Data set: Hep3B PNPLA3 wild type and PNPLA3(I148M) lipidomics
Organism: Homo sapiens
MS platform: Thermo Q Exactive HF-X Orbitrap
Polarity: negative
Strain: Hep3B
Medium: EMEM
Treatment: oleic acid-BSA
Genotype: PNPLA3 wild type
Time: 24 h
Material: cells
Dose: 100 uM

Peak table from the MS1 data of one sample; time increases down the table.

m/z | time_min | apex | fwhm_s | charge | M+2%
991.6579 | 14.26 | 6.2e4 | 5 | - | -
968.5824 | 14.28 | 3.1e5 | 36 | - | -
846.5978 | 14.28 | 2.8e5 | 14 | 1 | -
1036.5692 | 14.28 | 1.3e5 | 9 | 1 | -
970.5886 | 14.28 | 7.4e4 | 9 | - | -
933.5868 | 14.28 | 7.1e4 | 6 | - | -
885.6274 | 14.28 | 5.8e4 | 12 | - | -
743.6057 | 14.29 | 2.9e5 | 17 | - | -
304.9140 | 14.29 | 9.5e4 | 42 | - | -
866.6292 | 14.29 | 9.5e4 | 12 | - | -
1591.2348 | 14.29 | 9.4e4 | 9 | - | -
1098.5393 | 14.29 | 7.1e4 | 7 | - | -
1367.8393 | 14.29 | 6.1e4 | 4 | - | -
964.5719 | 14.29 | 4.7e4 | 5 | - | -
908.6391 | 14.31 | 2.8e5 | 27 | 1 | -
902.6021 | 14.31 | 2.8e5 | 29 | - | -
844.6099 | 14.31 | 2.0e5 | 7 | - | -
1030.5526 | 14.31 | 1.1e5 | 13 | - | -
939.6047 | 14.31 | 1.0e5 | 9 | - | -
934.6542 | 14.31 | 9.5e4 | 12 | 1 | -
1689.2056 | 14.31 | 6.6e4 | 4 | - | -
1104.5577 | 14.31 | 5.5e4 | 7 | - | -
842.6274 | 14.31 | 4.1e4 | 7 | - | -
783.5745 | 14.32 | 1.0e5 | 13 | - | -
834.0471 | 14.32 | 6.0e4 | 6 | - | -
840.6654 | 14.32 | 5.9e4 | 9 | - | -
481.3324 | 14.33 | 1.8e5 | 28 | 1 | -
744.6152 | 14.33 | 1.2e5 | 8 | - | -
884.6276 | 14.33 | 1.2e5 | 17 | - | -
203.0597 | 14.33 | 9.0e4 | 81 | - | -
900.6464 | 14.33 | 6.7e4 | 7 | - | -
248.9528 | 14.33 | 4.9e4 | 6 | - | -
818.5733 | 14.35 | 3.5e5 | 7 | 1 | -
888.5751 | 14.35 | 1.6e5 | 7 | 1 | 31
965.6412 | 14.35 | 1.6e5 | 5 | - | -
1618.2559 | 14.35 | 1.1e5 | 12 | - | -
1594.1953 | 14.35 | 9.5e4 | 8 | 1 | -
1592.2424 | 14.35 | 7.1e4 | 7 | - | -
972.6035 | 14.35 | 7.1e4 | 7 | - | -
994.5989 | 14.37 | 1.7e5 | 17 | 1 | -
848.5945 | 14.37 | 1.2e5 | 9 | - | -
1261.8137 | 14.37 | 7.8e4 | 4 | - | -
280.9832 | 14.37 | 5.7e4 | 13 | - | -
832.5336 | 14.38 | 1.5e5 | 9 | - | -
244.9852 | 14.38 | 1.3e5 | 527 | - | -
1672.2517 | 14.38 | 1.2e5 | 6 | 1 | -
1265.8103 | 14.38 | 1.2e5 | 4 | - | -
214.6563 | 14.38 | 6.8e4 | 8 | - | -
799.6082 | 14.39 | 2.2e5 | 20 | - | -
1584.1909 | 14.39 | 2.0e5 | 9 | 1 | 59
1643.2667 | 14.39 | 1.4e5 | 13 | 1 | -
884.5562 | 14.39 | 1.2e5 | 5 | - | -
776.8422 | 14.39 | 9.7e4 | 8 | - | -
1669.2808 | 14.39 | 9.2e4 | 3 | - | -
1582.2325 | 14.39 | 8.8e4 | 4 | - | -
688.5888 | 14.39 | 8.4e4 | 5 | - | -
537.5253 | 14.39 | 5.7e4 | 22 | - | -
1646.2325 | 14.41 | 2.7e5 | 12 | 1 | 58
962.5662 | 14.41 | 2.4e5 | 30 | - | -
1543.1511 | 14.41 | 1.3e5 | 4 | - | -
727.6478 | 14.41 | 9.5e4 | 27 | - | -
866.0000 | 14.41 | 9.4e4 | 10 | - | -
903.6047 | 14.41 | 8.9e4 | 13 | - | -
1007.8983 | 14.41 | 8.0e4 | 21 | - | -
702.5875 | 14.41 | 7.4e4 | 14 | - | -
1620.2135 | 14.42 | 3.2e5 | 19 | 1 | 55
214.3898 | 14.42 | 2.6e5 | 14 | - | -
832.6821 | 14.42 | 1.8e5 | 21 | - | -
906.5460 | 14.42 | 1.8e5 | 12 | - | -
900.5317 | 14.42 | 1.6e5 | 11 | 1 | -
946.5869 | 14.42 | 1.5e5 | 19 | - | -
916.5695 | 14.42 | 1.4e5 | 13 | - | -
968.5240 | 14.42 | 7.7e4 | 6 | - | -
851.3393 | 14.42 | 7.5e4 | 8 | - | -
208.4031 | 14.42 | 5.2e4 | 11 | - | -
1138.7457 | 14.44 | 1.9e5 | 11 | - | -
849.5980 | 14.44 | 1.5e5 | 23 | 1 | -
208.1519 | 14.44 | 9.9e4 | 18 | - | -
1581.2284 | 14.44 | 9.5e4 | 6 | - | -
454.4352 | 14.44 | 9.0e4 | 25 | - | -
1627.1648 | 14.44 | 8.6e4 | 9 | - | -
824.5820 | 14.44 | 7.8e4 | 18 | - | -
1516.1315 | 14.45 | 2.6e5 | 6 | 1 | -
673.4819 | 14.45 | 1.5e5 | 210 | - | -
818.5887 | 14.47 | 2.5e5 | 24 | - | -
881.5326 | 14.47 | 2.3e5 | 10 | - | -
1555.2148 | 14.47 | 1.8e5 | 8 | 1 | -
988.5806 | 14.47 | 1.7e5 | 19 | - | -
833.0428 | 14.47 | 1.3e5 | 23 | - | -
1506.1470 | 14.47 | 1.1e5 | 6 | 1 | -
796.5667 | 14.47 | 1.1e5 | 13 | - | -
832.1517 | 14.47 | 1.0e5 | 23 | - | -
738.6727 | 14.48 | 2.5e5 | 9 | - | -
744.9255 | 14.48 | 2.5e5 | 8 | 1 | -
709.6467 | 14.48 | 2.3e5 | 19 | - | -
750.5079 | 14.48 | 2.2e5 | 4 | - | -
825.6524 | 14.48 | 1.2e5 | 20 | - | -
839.6521 | 14.48 | 1.2e5 | 19 | - | -
636.5573 | 14.48 | 1.1e5 | 7 | - | -
807.5600 | 14.48 | 5.6e4 | 6 | - | -
214.3940 | 14.50 | 2.2e5 | 12 | - | -
828.5172 | 14.50 | 1.8e5 | 8 | 1 | -
1512.0964 | 14.50 | 1.5e5 | 5 | - | -
1626.1660 | 14.50 | 1.0e5 | 13 | - | -
1623.2161 | 14.50 | 7.9e4 | 8 | - | -
744.1684 | 14.51 | 1.6e5 | 9 | - | -
963.5690 | 14.51 | 1.3e5 | 27 | - | -
943.5027 | 14.51 | 1.1e5 | 5 | - | -
1567.1528 | 14.51 | 1.0e5 | 4 | - | -
302.8315 | 14.51 | 9.5e4 | 18 | - | -
208.1572 | 14.51 | 8.3e4 | 20 | - | -
482.3356 | 14.51 | 8.2e4 | 9 | - | -
776.5588 | 14.53 | 2.8e5 | 5 | - | -
1600.1492 | 14.53 | 1.5e5 | 11 | 1 | -
942.5002 | 14.53 | 1.1e5 | 8 | - | -
817.5805 | 14.54 | 3.6e5 | 24 | - | -
803.5849 | 14.54 | 1.5e5 | 6 | - | -
832.5335 | 14.54 | 1.5e5 | 9 | - | -
790.5597 | 14.54 | 1.1e5 | 16 | - | -
1336.8545 | 14.54 | 8.9e4 | 11 | - | -
888.5732 | 14.56 | 2.8e5 | 7 | 1 | -
694.5998 | 14.56 | 1.4e5 | 6 | 1 | -
1449.8446 | 14.56 | 1.0e5 | 5 | 1 | -
910.6423 | 14.56 | 7.9e4 | 14 | - | -
947.5901 | 14.56 | 7.1e4 | 11 | - | -
736.5846 | 14.56 | 4.4e4 | 9 | - | -
1148.7700 | 14.59 | 9.4e4 | 5 | 1 | -
833.5180 | 14.59 | 9.3e4 | 10 | - | -
1262.7591 | 14.59 | 8.9e4 | 4 | 1 | -
1037.5751 | 14.59 | 6.5e4 | 21 | - | -
916.5704 | 14.60 | 1.0e5 | 14 | - | -
810.5294 | 14.60 | 8.8e4 | 31 | - | -
870.6218 | 14.60 | 7.4e4 | 9 | - | -
1030.5529 | 14.62 | 1.1e5 | 16 | 1 | -
890.5913 | 14.62 | 8.3e4 | 11 | - | -
1098.5406 | 14.62 | 5.9e4 | 12 | - | -
723.4985 | 14.62 | 4.6e4 | 31 | - | -
688.5890 | 14.63 | 1.8e5 | 8 | 1 | -
969.5858 | 14.63 | 1.8e5 | 15 | 1 | -
756.5787 | 14.63 | 1.1e5 | 6 | - | -
679.5520 | 14.63 | 9.2e4 | 18 | - | -
828.5782 | 14.63 | 5.5e4 | 28 | - | -
854.5920 | 14.63 | 5.5e4 | 12 | - | -
984.5580 | 14.63 | 4.1e4 | 20 | - | -
1452.8928 | 14.65 | 1.1e5 | 8 | - | -
647.4661 | 14.65 | 9.0e4 | 47 | - | -
991.6338 | 14.65 | 6.5e4 | 15 | - | -
767.5437 | 14.65 | 5.6e4 | 11 | - | -
764.5604 | 14.66 | 1.1e5 | 6 | 1 | -
650.5172 | 14.66 | 5.7e4 | 29 | - | -
1099.5444 | 14.66 | 4.8e4 | 13 | - | -
778.6367 | 14.68 | 8.4e4 | 30 | - | -
207.0883 | 14.68 | 6.6e4 | 22 | - | -
486.9968 | 14.68 | 6.2e4 | 63 | - | -
232.9309 | 14.68 | 5.9e4 | 29 | - | -
1062.5853 | 14.68 | 5.3e4 | 12 | - | -
626.5485 | 14.68 | 4.3e4 | 12 | - | -
708.6150 | 14.69 | 1.0e5 | 6 | 1 | -
776.6021 | 14.69 | 9.4e4 | 8 | - | -
1453.8958 | 14.69 | 8.8e4 | 10 | 1 | -
1179.7827 | 14.69 | 4.5e4 | 5 | - | -
1618.2539 | 14.69 | 4.4e4 | 11 | - | -
960.6046 | 14.69 | 4.0e4 | 6 | - | -
892.6067 | 14.70 | 1.3e5 | 11 | 1 | -
1036.5694 | 14.70 | 1.1e5 | 22 | - | -
1075.8853 | 14.70 | 7.2e4 | 11 | - | -
1104.5570 | 14.70 | 6.0e4 | 20 | - | -
918.6442 | 14.70 | 4.5e4 | 5 | - | -
538.5287 | 14.70 | 4.0e4 | 17 | - | -
862.5591 | 14.72 | 2.1e5 | 7 | 1 | -
769.6217 | 14.72 | 1.9e5 | 15 | 1 | 20
1164.7623 | 14.72 | 1.6e5 | 7 | 1 | 34
882.6240 | 14.72 | 1.3e5 | 20 | - | -
894.6281 | 14.72 | 1.2e5 | 7 | 1 | -
668.5846 | 14.72 | 7.3e4 | 7 | 1 | -
930.5473 | 14.72 | 7.2e4 | 9 | - | -
750.5862 | 14.72 | 6.0e4 | 6 | - | -
649.5141 | 14.73 | 1.1e5 | 32 | - | -
736.5746 | 14.73 | 8.1e4 | 5 | - | -
1309.8349 | 14.73 | 8.0e4 | 13 | - | -
737.5793 | 14.73 | 6.9e4 | 12 | - | -
959.6026 | 14.73 | 5.3e4 | 15 | - | -
749.6041 | 14.73 | 4.4e4 | 19 | - | -
897.6321 | 14.75 | 3.7e5 | 15 | 1 | -
1423.8278 | 14.75 | 1.2e5 | 6 | 1 | 38
965.6208 | 14.75 | 1.0e5 | 13 | - | -
811.5822 | 14.75 | 9.8e4 | 32 | - | -
650.5728 | 14.75 | 8.5e4 | 8 | 1 | -
1508.9193 | 14.75 | 7.0e4 | 8 | 1 | -
718.5624 | 14.75 | 5.8e4 | 6 | - | -
1397.8509 | 14.75 | 4.0e4 | 5 | 1 | -
884.6389 | 14.76 | 3.5e5 | 26 | - | -
864.5733 | 14.76 | 1.2e5 | 14 | 1 | -
1323.3266 | 14.76 | 5.9e4 | 8 | 1 | -
1249.8154 | 14.78 | 3.1e5 | 7 | 1 | 33
883.6264 | 14.78 | 8.4e4 | 20 | - | -
986.7153 | 14.80 | 5.4e4 | 9 | - | -
1032.7213 | 14.81 | 3.0e5 | 10 | 1 | 26
624.5576 | 14.81 | 2.9e5 | 9 | 1 | 8
885.6427 | 14.81 | 1.8e5 | 23 | 1 | -
692.5452 | 14.82 | 2.6e5 | 11 | 1 | 15
732.5549 | 14.82 | 1.7e5 | 8 | 1 | 14
1305.8413 | 14.82 | 1.5e5 | 6 | 1 | 37
612.5575 | 14.82 | 1.4e5 | 6 | 1 | -
300.0965 | 14.82 | 1.0e5 | 32 | - | -
834.5275 | 14.82 | 4.7e4 | 13 | - | -
1135.7209 | 14.82 | 4.2e4 | 13 | 1 | -
876.6256 | 14.84 | 1.0e5 | 7 | 1 | 32
680.5455 | 14.84 | 9.6e4 | 6 | 1 | -
987.7192 | 14.84 | 3.9e4 | 5 | - | -
1310.8412 | 14.89 | 4.1e4 | 14 | - | -
803.5900 | 14.90 | 6.5e4 | 6 | - | -
1219.8040 | 14.92 | 1.2e5 | 6 | 1 | 29
222.8779 | 14.92 | 1.1e5 | 19 | - | -
1002.7108 | 14.92 | 6.4e4 | 7 | 1 | -
750.5869 | 14.92 | 5.9e4 | 8 | - | -
1173.7993 | 14.92 | 5.4e4 | 6 | 1 | -
719.5872 | 14.92 | 5.2e4 | 23 | - | -
777.6352 | 14.93 | 1.7e5 | 38 | - | -
859.5879 | 14.93 | 9.7e4 | 26 | 1 | -
1382.7405 | 14.93 | 6.5e4 | 6 | 1 | -
224.8800 | 14.93 | 5.0e4 | 24 | - | -
794.6324 | 14.95 | 3.0e5 | 34 | - | -
1132.7709 | 14.95 | 2.8e5 | 7 | 1 | 33
815.6046 | 14.95 | 2.2e5 | 34 | - | -
1095.8538 | 14.95 | 2.0e5 | 13 | 1 | 32
1314.7525 | 14.95 | 1.8e5 | 6 | 1 | 29
1168.7508 | 14.95 | 1.6e5 | 7 | 1 | 52
220.8772 | 14.95 | 1.0e5 | 19 | - | -
219.8783 | 14.95 | 8.6e4 | 20 | - | -
876.6892 | 14.95 | 8.4e4 | 15 | 1 | -
218.8776 | 14.95 | 7.4e4 | 14 | - | -
230.9313 | 14.95 | 4.7e4 | 25 | - | -
1330.7215 | 14.95 | 4.6e4 | 5 | 1 | -
202.9392 | 14.95 | 4.1e4 | 23 | - | -
676.5891 | 14.96 | 2.2e5 | 9 | 1 | 12
271.0160 | 14.96 | 1.5e5 | 22 | - | -
407.1688 | 14.96 | 1.0e5 | 13 | - | -
657.4752 | 14.96 | 7.2e4 | 25 | 1 | -
216.8793 | 14.96 | 6.7e4 | 24 | - | -
1262.7386 | 14.96 | 6.5e4 | 6 | 1 | -
1195.7696 | 14.96 | 6.4e4 | 6 | - | -
221.8785 | 14.96 | 5.9e4 | 13 | - | -
1308.7356 | 14.96 | 5.5e4 | 6 | 1 | -
629.4433 | 14.96 | 4.6e4 | 28 | - | -
685.5062 | 14.96 | 4.4e4 | 30 | 1 | -
825.6348 | 14.96 | 4.0e4 | 17 | - | -
1038.6785 | 14.98 | 6.2e4 | 8 | 1 | -
839.6178 | 14.98 | 4.6e4 | 25 | - | -
875.6865 | 14.99 | 1.7e5 | 14 | - | -
866.5897 | 14.99 | 1.1e5 | 12 | 1 | 27
820.6090 | 14.99 | 9.0e4 | 15 | 1 | -
866.6303 | 15.01 | 6.6e4 | 22 | - | -
782.5709 | 15.01 | 5.9e4 | 8 | 1 | -
913.6550 | 15.01 | 5.1e4 | 18 | - | -
774.5874 | 15.02 | 1.0e5 | 7 | 1 | -
706.5993 | 15.02 | 5.9e4 | 5 | - | -
900.5306 | 15.02 | 5.2e4 | 5 | 1 | -
940.6702 | 15.02 | 4.8e4 | 6 | 1 | -
838.5587 | 15.04 | 3.2e5 | 8 | 1 | 14
872.6836 | 15.04 | 2.9e5 | 6 | 1 | 16
840.6581 | 15.04 | 2.8e5 | 6 | 1 | 12
906.5457 | 15.04 | 1.1e5 | 9 | 1 | 20
807.6504 | 15.04 | 5.6e4 | 13 | - | -
974.5331 | 15.04 | 4.4e4 | 8 | 1 | -
912.6519 | 15.07 | 1.3e5 | 19 | - | -
783.6371 | 15.07 | 1.0e5 | 16 | 1 | 20
1161.7350 | 15.07 | 8.9e4 | 14 | 1 | 27
1381.8573 | 15.08 | 2.4e5 | 7 | 1 | 44
248.9726 | 15.08 | 1.5e5 | 36 | - | -
718.5615 | 15.08 | 6.4e4 | 6 | - | -
1449.8447 | 15.08 | 4.9e4 | 8 | 1 | -
979.6352 | 15.10 | 8.5e4 | 16 | - | -
870.5636 | 15.10 | 5.7e4 | 8 | 1 | -
751.5164 | 15.10 | 5.6e4 | 9 | 1 | -
911.6484 | 15.13 | 2.6e5 | 20 | - | -
794.6113 | 15.13 | 1.5e5 | 5 | 1 | -
1347.8124 | 15.13 | 8.5e4 | 5 | 1 | -
872.5649 | 15.13 | 6.9e4 | 54 | - | -
852.5750 | 15.13 | 4.4e4 | 16 | - | -
726.6257 | 15.14 | 2.5e5 | 5 | 1 | 18
650.5732 | 15.14 | 2.3e5 | 6 | 1 | -
1194.7750 | 15.14 | 1.4e5 | 8 | 1 | 52
1047.6228 | 15.14 | 4.2e4 | 12 | - | -
613.5051 | 15.16 | 2.6e5 | 5 | 1 | -
473.2826 | 15.16 | 1.4e5 | 16 | - | -
680.6197 | 15.16 | 9.3e4 | 7 | 1 | -
283.2644 | 15.16 | 9.1e4 | 10 | - | -
692.5839 | 15.16 | 5.4e4 | 5 | 1 | -
784.5869 | 15.17 | 2.3e5 | 14 | 1 | -
1234.0431 | 15.17 | 1.8e5 | 5 | 1 | 31
629.4918 | 15.17 | 1.3e5 | 7 | 1 | -
299.2592 | 15.17 | 8.3e4 | 13 | - | -
1204.7922 | 15.17 | 7.5e4 | 8 | 1 | -
513.4515 | 15.17 | 7.2e4 | 13 | 1 | -
588.8980 | 15.17 | 6.7e4 | 10 | - | -
271.2281 | 15.17 | 6.4e4 | 13 | - | -
457.3884 | 15.17 | 6.1e4 | 14 | - | -
242.1760 | 15.17 | 6.1e4 | 13 | - | -
1356.7233 | 15.17 | 5.0e4 | 5 | - | -
436.9491 | 15.17 | 4.9e4 | 8 | - | -
1237.7278 | 15.17 | 4.6e4 | 5 | - | -
285.2436 | 15.17 | 4.4e4 | 14 | - | -
707.5088 | 15.17 | 4.0e4 | 7 | - | -
439.4157 | 15.19 | 3.1e5 | 12 | - | -
481.3324 | 15.19 | 2.8e5 | 13 | - | -
468.4503 | 15.19 | 2.1e5 | 12 | 1 | -
1106.7564 | 15.19 | 2.1e5 | 6 | 1 | 25
325.1843 | 15.19 | 1.6e5 | 46 | 1 | -
1029.8732 | 15.19 | 1.5e5 | 11 | 1 | -
1288.7371 | 15.19 | 1.4e5 | 6 | 1 | -
483.4420 | 15.19 | 9.7e4 | 14 | - | -
204.9701 | 15.19 | 9.6e4 | 10 | - | -
611.5628 | 15.19 | 9.2e4 | 13 | - | -
249.0354 | 15.19 | 8.0e4 | 9 | - | -
455.4107 | 15.19 | 8.0e4 | 13 | - | -
493.4630 | 15.19 | 7.5e4 | 11 | - | -
539.5049 | 15.19 | 7.3e4 | 14 | - | -
1142.7343 | 15.19 | 7.2e4 | 6 | 1 | 78
315.2539 | 15.19 | 6.9e4 | 13 | - | -
306.9190 | 15.19 | 6.2e4 | 9 | - | -
739.5551 | 15.19 | 5.9e4 | 5 | - | -
682.5993 | 15.19 | 5.8e4 | 4 | 1 | -
483.4695 | 15.19 | 5.6e4 | 9 | - | -
715.5531 | 15.19 | 5.6e4 | 5 | - | -
285.2073 | 15.19 | 5.5e4 | 15 | - | -
281.2488 | 15.19 | 5.5e4 | 12 | - | -
527.3380 | 15.19 | 5.4e4 | 13 | - | -
566.5601 | 15.19 | 5.4e4 | 12 | - | -
488.8938 | 15.19 | 5.4e4 | 8 | - | -
398.9120 | 15.19 | 5.1e4 | 10 | - | -
312.1721 | 15.19 | 5.1e4 | 17 | - | -
210.8837 | 15.19 | 5.0e4 | 14 | - | -
269.2123 | 15.19 | 5.0e4 | 14 | - | -
250.1086 | 15.19 | 5.0e4 | 13 | - | -
507.4783 | 15.19 | 5.0e4 | 11 | - | -
1008.9015 | 15.19 | 4.7e4 | 12 | - | -
699.6055 | 15.19 | 4.7e4 | 12 | - | -
271.1916 | 15.19 | 4.5e4 | 14 | - | -
497.4582 | 15.19 | 4.0e4 | 15 | - | -
512.4767 | 15.19 | 3.9e4 | 13 | - | -
1260.0586 | 15.20 | 2.5e5 | 5 | 1 | 43
446.9058 | 15.20 | 2.5e5 | 9 | - | -
425.4002 | 15.20 | 2.2e5 | 12 | 1 | -
277.1446 | 15.20 | 1.6e5 | 9 | - | -
682.5289 | 15.20 | 1.5e5 | 10 | - | -
846.6696 | 15.20 | 1.3e5 | 16 | 1 | -
248.9482 | 15.20 | 9.9e4 | 12 | - | -
332.9219 | 15.20 | 9.5e4 | 10 | - | -
1289.8441 | 15.20 | 8.5e4 | 6 | - | -
394.8922 | 15.20 | 7.9e4 | 10 | - | -
521.4943 | 15.20 | 6.4e4 | 9 | - | -
396.8910 | 15.20 | 6.3e4 | 8 | - | -
550.8643 | 15.20 | 6.0e4 | 9 | - | -
243.1601 | 15.20 | 5.6e4 | 11 | - | -
311.2229 | 15.20 | 5.2e4 | 13 | - | -
980.6383 | 15.20 | 4.9e4 | 19 | - | -
229.1805 | 15.20 | 4.4e4 | 14 | - | -
283.1915 | 15.20 | 4.1e4 | 13 | - | -
758.6506 | 15.20 | 4.0e4 | 8 | - | -
537.4892 | 15.20 | 3.9e4 | 6 | - | -
395.3894 | 15.22 | 2.0e5 | 7 | 1 | -
304.9140 | 15.22 | 1.9e5 | 9 | - | -
372.9017 | 15.22 | 1.1e5 | 9 | - | -
300.9743 | 15.22 | 1.1e5 | 10 | - | -
203.0597 | 15.22 | 9.9e4 | 66 | - | -
214.3916 | 15.22 | 9.2e4 | 14 | - | -
727.5998 | 15.22 | 8.4e4 | 10 | 1 | -
297.1530 | 15.22 | 7.5e4 | 25 | - | -
400.9092 | 15.22 | 7.1e4 | 12 | - | -
579.5723 | 15.22 | 6.5e4 | 12 | 1 | -
267.0100 | 15.22 | 5.9e4 | 11 | - | -
348.9541 | 15.22 | 5.9e4 | 19 | - | -
355.3220 | 15.22 | 5.7e4 | 12 | - | -
541.4832 | 15.22 | 5.7e4 | 12 | - | -
706.6000 | 15.22 | 5.6e4 | 7 | - | -
285.9086 | 15.22 | 5.5e4 | 12 | - | -
664.5893 | 15.22 | 5.4e4 | 5 | - | -
479.4472 | 15.22 | 5.1e4 | 9 | - | -
268.9543 | 15.22 | 5.0e4 | 7 | - | -
466.8998 | 15.22 | 4.8e4 | 7 | - | -
576.8636 | 15.22 | 4.8e4 | 11 | - | -
567.5361 | 15.22 | 4.6e4 | 16 | - | -
280.8983 | 15.22 | 4.6e4 | 13 | - | -
356.9241 | 15.22 | 4.4e4 | 8 | - | -
498.1534 | 15.22 | 4.3e4 | 15 | - | -
369.3375 | 15.22 | 4.3e4 | 13 | - | -
534.8886 | 15.22 | 4.0e4 | 7 | - | -
655.5078 | 15.23 | 3.4e5 | 7 | 1 | 37
226.9656 | 15.23 | 2.9e5 | 10 | 1 | 15
523.5096 | 15.23 | 2.5e5 | 12 | 1 | -
701.5842 | 15.23 | 2.5e5 | 11 | 1 | 15
264.9344 | 15.23 | 2.4e5 | 11 | - | -
581.5270 | 15.23 | 2.3e5 | 13 | 1 | 37
537.5253 | 15.23 | 2.1e5 | 11 | 1 | -
311.1687 | 15.23 | 2.1e5 | 441 | - | -
362.9414 | 15.23 | 1.9e5 | 9 | 1 | -
514.8931 | 15.23 | 1.6e5 | 11 | - | -
236.1053 | 15.23 | 1.6e5 | 13 | - | -
708.5474 | 15.23 | 1.5e5 | 6 | - | -
